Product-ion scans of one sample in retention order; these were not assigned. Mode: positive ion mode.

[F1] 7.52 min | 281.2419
+++ over 50% | 91.0536,95.0850,105.0692,109.1004
++ 10 to 50% | 79.0538,81.0695,93.0670,107.0814,119.0856,121.0988,123.1162,133.1001,147.1161,161.1314

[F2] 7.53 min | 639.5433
+++ over 50% | 299.2588
++ 10 to 50% | 109.1001,123.1162,135.1162,141.1266,245.2271,253.2530,263.2380,281.2483,300.2628,323.2954,343.2228
+ up to 10% | 95.0837,355.2174

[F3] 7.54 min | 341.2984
+++ over 50% | 93.0682,95.0844,105.0692,107.0843,109.1007,121.0995,133.1008,135.1164
++ 10 to 50% | 81.0684,91.0529,119.0840,147.1169,149.1325,337.2054

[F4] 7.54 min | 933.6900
+++ over 50% | 635.4592
++ 10 to 50% | 355.2178,356.2195,373.2296,636.4648
+ up to 10% | 165.0901,272.1692,337.2054,360.2775,360.7865,379.2537,421.3154,421.8224,637.4643

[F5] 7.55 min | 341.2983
+++ over 50% | 93.0688,95.0849,105.0690,107.0850,109.1007,121.1008,133.1013,135.1172
++ 10 to 50% | 91.0541,119.0854,123.1163,147.1166,161.1319,175.1488

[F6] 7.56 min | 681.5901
+++ over 50% | 287.2752,323.2969
++ 10 to 50% | 95.0849,109.1005,121.1009,135.1166,147.1175,149.1327,161.1330,175.1490,191.1802,205.1967,305.2861,324.3002

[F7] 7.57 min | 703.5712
+++ over 50% | 363.2899
++ 10 to 50% | 360.2816,364.2932
+ up to 10% | 190.1309,199.1365,360.7841,361.2849,365.2958

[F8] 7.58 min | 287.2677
+++ over 50% | 91.0523,95.0834,105.0687,107.0851,121.1007,133.1014,135.1150,147.1179
++ 10 to 50% | 93.0685,109.0999,119.0854,161.1318,175.1490,205.1961

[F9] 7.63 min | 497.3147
+++ over 50% | 155.0110
++ 10 to 50% | 98.9838,184.0751
+ up to 10% | 111.1168,149.1313,173.0181,181.0762,216.1215,223.1076,229.0480,321.2064,337.2186,356.2117,495.3288

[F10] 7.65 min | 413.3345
+++ over 50% | 177.0929
++ 10 to 50% | 151.0769,165.0889,178.0966,191.1105,203.1050,355.2139
+ up to 10% | 159.0885,175.0739,205.1219,217.1196,321.2097,337.2127,413.3346

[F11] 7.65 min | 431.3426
+++ over 50% | 151.0757
++ 10 to 50% | 177.0914,191.1091,203.1101
+ up to 10% | 109.1001,123.0828,132.9585,152.0799,165.0939,189.0915,190.1055,192.1181,231.1393,355.2187

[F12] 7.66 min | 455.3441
+++ over 50% | 121.0989,135.1153,149.1304,159.1189,175.1423,187.1472,189.1649,191.1789,201.1613,213.0824,235.1704
++ 10 to 50% | 95.0876,355.2175,437.3391

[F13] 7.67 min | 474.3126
+++ over 50% | 196.0616
++ 10 to 50% | 160.0395,178.0508,197.0639
+ up to 10% | 95.0842,132.0436,134.0596,135.0335,152.0348,153.0391,161.0412,178.0162,179.0546,182.0732

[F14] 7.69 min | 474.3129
+++ over 50% | 178.0502,196.0616
++ 10 to 50% | 160.0398,197.0664
+ up to 10% | 132.0453,134.0591,135.0314,153.0432,161.0444,179.0533,198.0676

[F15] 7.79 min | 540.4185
+++ over 50% | 340.3238
++ 10 to 50% | 102.0905,184.0737,283.2633,341.3266
+ up to 10% | 104.1055,123.1169,182.0849,264.0897,283.2191,284.2647,300.2949,311.3025,366.3463

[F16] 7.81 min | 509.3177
+++ over 50% | 165.0910,245.0494
++ 10 to 50% | 205.1225,246.0519,285.0818
+ up to 10% | 104.1102,137.0908,166.0903,173.0871,206.1258,247.0453,252.9318,256.2718,283.2650

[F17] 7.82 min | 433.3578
+++ over 50% | 151.0762
++ 10 to 50% | 152.0792,191.1058
+ up to 10% | 105.0683,137.0593,152.0573,177.0919,189.0913,192.1111,203.1075,205.1231,217.1216,221.1162,231.1438

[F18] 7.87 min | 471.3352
+++ over 50% | 321.2779
++ 10 to 50% | 100.0730,171.1494,178.0545,196.0639,213.0934,322.2803,469.3224
+ up to 10% | 132.0446,163.0757,173.0649,253.1077,356.3263,407.1029

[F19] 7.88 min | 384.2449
+++ over 50% | 135.0438
++ 10 to 50% | 131.0522,136.0455,161.0610
+ up to 10% | 93.0714,129.0709,132.0457,133.0667,145.0630,171.0712,175.0761,187.0763,257.2248,368.2562

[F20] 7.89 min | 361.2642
+++ over 50% | 98.9757,116.9857
++ 10 to 50% | 81.0671,102.9680,107.0457,109.1028,133.0193,136.0441,177.1184,199.1311,317.2139,319.1961,335.2221,337.2445

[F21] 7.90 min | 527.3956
+++ over 50% | 189.1230,198.1282
++ 10 to 50% | 98.9743,335.2259,358.2645,358.7679,377.2380
+ up to 10% | 116.9848,134.9948,163.1495,207.1324,321.2787,359.2653,378.2404

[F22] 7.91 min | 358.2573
+++ over 50% | 98.9749,189.1226
++ 10 to 50% | 95.0836,107.0860,109.0995,116.9858,121.0989,134.9961,135.1176,168.1150,198.1287,321.2806,335.2292
+ up to 10% | 115.0069

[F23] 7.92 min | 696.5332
+++ over 50% | 358.2658,361.2736
++ 10 to 50% | 189.1231,198.1283,358.7672,359.2694
+ up to 10% | 199.1326,207.1334,321.2815,359.7701,360.2641,362.2771,377.2385,378.2423

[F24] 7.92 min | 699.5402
+++ over 50% | 361.2736
++ 10 to 50% | 198.1283,358.2657,358.7675,362.2769
+ up to 10% | 189.1230,359.2692,359.7707,360.2642,363.2798,377.2400

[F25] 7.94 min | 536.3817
+++ over 50% | 189.1217,198.1276
++ 10 to 50% | 95.0847,98.9756,109.1001,145.0889,263.2350,297.1038,321.2826,358.2635,377.2371,393.2101,395.2073,396.2150

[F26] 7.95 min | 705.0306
+++ over 50% | 358.2660
++ 10 to 50% | 189.1224,198.1285,321.2799,358.7685,359.2685,361.2727,362.2770,363.2838,367.2825,377.2400,393.2118,395.2130,397.2080

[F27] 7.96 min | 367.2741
+++ over 50% | 98.9732,131.0021,149.0148,337.2002
++ 10 to 50% | 95.0843,107.0820,108.0885,121.1012,135.1164,171.0110,183.0317,184.0427,185.0131,191.0229

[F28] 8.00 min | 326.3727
+++ over 50% | 186.2220
++ 10 to 50% | 184.2088,193.0440
+ up to 10% | 96.0899,187.2158,189.0503,243.8969

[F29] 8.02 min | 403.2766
+++ over 50% | 151.0760
++ 10 to 50% | 123.0774,191.1071
+ up to 10% | 95.0896,133.9779,150.0693,152.0781,165.0930,177.0931,188.1083,205.1300,228.1419,373.9740,386.2774

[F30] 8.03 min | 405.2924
+++ over 50% | 151.0755
++ 10 to 50% | 152.0792,191.1071
+ up to 10% | 95.0852,123.0807,150.0681,163.0761,173.0997,175.1119,177.0908,188.1115,189.0930,192.1101,205.1224

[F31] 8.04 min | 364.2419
+++ over 50% | 136.0396
++ 10 to 50% | 95.0847,108.0429,110.0582,119.0856,133.1024,137.0395,147.1159,159.1177,248.1273,346.2406
+ up to 10% | 145.0961,149.1348,154.0491

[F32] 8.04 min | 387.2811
+++ over 50% | 191.1073
++ 10 to 50% | 151.0748,175.1134,176.0837,177.0920,192.1078,205.1219
+ up to 10% | 145.1054,159.1154,161.0966,163.1114,173.0955,189.1250,203.1407

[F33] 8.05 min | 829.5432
+++ over 50% | 426.2764,427.2832
++ 10 to 50% | 428.2915
+ up to 10% | 172.0495,175.1466,184.0738,197.0898,277.2148,429.2886,449.2580,461.2503,463.2243,575.3383,827.5488

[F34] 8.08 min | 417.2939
+++ over 50% | 165.0927
++ 10 to 50% | 93.0707,109.1055,203.1056
+ up to 10% | 107.0849,133.1036,136.0376,137.0976,149.0938,166.0991,174.9932,185.0122,217.1247,269.2063

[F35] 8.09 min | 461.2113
+++ over 50% | 165.0921
++ 10 to 50% | 166.0935
+ up to 10% | 121.1066,137.0914,149.0954,165.0596,173.1047,203.0222,205.1194,205.1618,311.1482,317.3258,361.2132,426.3553

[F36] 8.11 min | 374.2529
+++ over 50% | 337.2071
++ 10 to 50% | 131.0018,149.0124,319.1973,338.2093
+ up to 10% | 95.0840,107.0834,109.1046,167.0241,223.0511,245.2260,263.2418,320.2013,355.2239

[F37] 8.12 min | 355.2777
+++ over 50% | 95.0847,109.1005
++ 10 to 50% | 93.0688,105.0683,107.0859,119.0851,121.0998,133.1010,135.1163,147.1178,161.1329,175.1482,245.2260,263.2388

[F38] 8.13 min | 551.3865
+++ over 50% | 337.2080
++ 10 to 50% | 131.0013,149.0114,167.0234,197.1208,263.2381,319.1968,338.2122,374.2596
+ up to 10% | 95.0840,243.1485,337.2760,374.7629,393.2324

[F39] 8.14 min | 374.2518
+++ over 50% | 337.2075
++ 10 to 50% | 95.0844,131.0011,149.0119,319.1971,338.2077
+ up to 10% | 93.0688,105.0711,109.1003,167.0206,263.2393,320.2051,337.1538,355.2177

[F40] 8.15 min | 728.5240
+++ over 50% | 377.2688
++ 10 to 50% | 197.1209,337.2085,374.2608,374.7636,375.2577
+ up to 10% | 206.1270,243.1452,263.2378,319.1952,337.2761,338.2107,378.2719,393.2339

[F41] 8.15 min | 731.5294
+++ over 50% | 377.2678
++ 10 to 50% | 374.2596,378.2718
+ up to 10% | 197.1206,263.2392,319.1939,337.2090,337.2742,338.2085,374.7613,375.2551,376.2568,379.2722,393.2338

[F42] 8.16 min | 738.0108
+++ over 50% | 263.2389,335.1686,337.2771
++ 10 to 50% | 135.1152,245.0357,245.2245,264.2444,333.1750,336.1709,337.2081,409.1972,411.2000,412.2114,413.2002

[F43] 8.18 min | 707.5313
+++ over 50% | 375.2525,377.2690
++ 10 to 50% | 353.2684,376.2591,378.2692
+ up to 10% | 184.0753,317.1827,335.1695,354.2725,355.1558,355.2712,375.1455,391.2355,622.0399

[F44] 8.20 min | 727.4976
+++ over 50% | 375.2528
++ 10 to 50% | 376.2557,377.2676
+ up to 10% | 378.2727

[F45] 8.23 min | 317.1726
+++ over 50% | 95.0820,109.1001,110.1037,110.9760,146.9958,165.0098,187.0738,217.0808,223.0960,227.1011,245.1024
++ 10 to 50% | 128.9833,179.0333,275.1391

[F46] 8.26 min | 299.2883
+++ over 50% | 95.0843,109.1005
++ 10 to 50% | 81.0697,93.0671,123.1170
+ up to 10% | 79.0526,80.0593,95.0636,96.0868,110.1026,111.1181,128.9888,137.1320,200.1574

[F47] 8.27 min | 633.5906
+++ over 50% | 95.0844,109.1007,123.1155
++ 10 to 50% | 81.0689,97.1005,111.1156,137.1323,151.1502,263.2723,264.2753,281.2852,299.2966,300.2999,317.1816

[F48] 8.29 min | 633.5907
+++ over 50% | 95.0841,109.1003,111.1155,123.1164,263.2754,281.2866
++ 10 to 50% | 97.0996,125.1318,137.1317,151.1471,165.1637,207.2085,264.2767,299.2955

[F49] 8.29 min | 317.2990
+++ over 50% | 95.0839,109.1001
++ 10 to 50% | 81.0673,93.0698,96.0868
+ up to 10% | 79.0530,83.0849,97.1002,110.1022,111.1192,123.1148,124.1205,137.1327,281.2931

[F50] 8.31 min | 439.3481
+++ over 50% | 189.1645,203.1800
++ 10 to 50% | 107.0835,109.0997,121.1009,133.1031,135.1171,147.1174,149.1320,163.1473,191.1794,201.1642,205.1922,283.2435

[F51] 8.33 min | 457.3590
+++ over 50% | 191.1794,203.1804
++ 10 to 50% | 95.0844,119.0843,121.1002,133.1005,135.1167,161.1305,163.1488,189.1643,192.1824,204.1862,221.1907,231.2113

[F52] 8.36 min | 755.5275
+++ over 50% | 375.2517,403.2841
++ 10 to 50% | 374.3053,376.2537,401.2715,404.2886
+ up to 10% | 184.0733,375.3056,376.3132,377.2613,399.2521,400.2542,402.2730,437.1949

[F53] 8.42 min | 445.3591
+++ over 50% | 165.0912
++ 10 to 50% | 166.0940,203.1074
+ up to 10% | 109.1010,137.0957,149.0957,151.0722,177.0912,189.0923,189.1285,191.1077,204.1107,205.1244,217.1228

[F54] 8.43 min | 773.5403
+++ over 50% | 393.2620,403.2832
++ 10 to 50% | 394.2671,401.2654,404.2872
+ up to 10% | 184.0737,333.2471,395.1684,395.2684,399.2198,401.2182,402.2737,403.2124,405.3011

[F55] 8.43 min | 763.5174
+++ over 50% | 393.2638
++ 10 to 50% | 184.0718,394.2680
+ up to 10% | 333.2377,334.2401,391.2240,395.2690

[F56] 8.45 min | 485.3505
+++ over 50% | 114.0894,321.2867
++ 10 to 50% | 165.0963,189.1627,205.0832,227.0507,356.3289

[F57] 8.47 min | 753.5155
+++ over 50% | 375.2520,401.2692
++ 10 to 50% | 376.2557,402.2715
+ up to 10% | 125.0167,293.2467,374.3075,377.2603,399.2470,403.2299,403.2822

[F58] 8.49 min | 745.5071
+++ over 50% | 375.2532,393.2632
++ 10 to 50% | 376.2570,394.2661
+ up to 10% | 125.0205,184.0726,333.2419,377.2588,395.2673

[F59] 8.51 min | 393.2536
+++ over 50% | 91.0564,98.9746,157.0201,165.0025,169.0084,175.0043,181.0151,187.0313,197.0456,237.0501,289.1766,333.2403
++ 10 to 50% | 196.1309,233.0842

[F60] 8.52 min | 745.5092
+++ over 50% | 375.2530,393.2632
++ 10 to 50% | 376.2565,394.2671
+ up to 10% | 125.0212,293.2482,333.2411,377.2588,395.2686

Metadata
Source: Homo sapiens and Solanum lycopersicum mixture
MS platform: maXis
Material: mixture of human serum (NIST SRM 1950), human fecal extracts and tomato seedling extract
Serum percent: 50
Extract: 70/30 methanol/water, SPE Oasis HLB
Title: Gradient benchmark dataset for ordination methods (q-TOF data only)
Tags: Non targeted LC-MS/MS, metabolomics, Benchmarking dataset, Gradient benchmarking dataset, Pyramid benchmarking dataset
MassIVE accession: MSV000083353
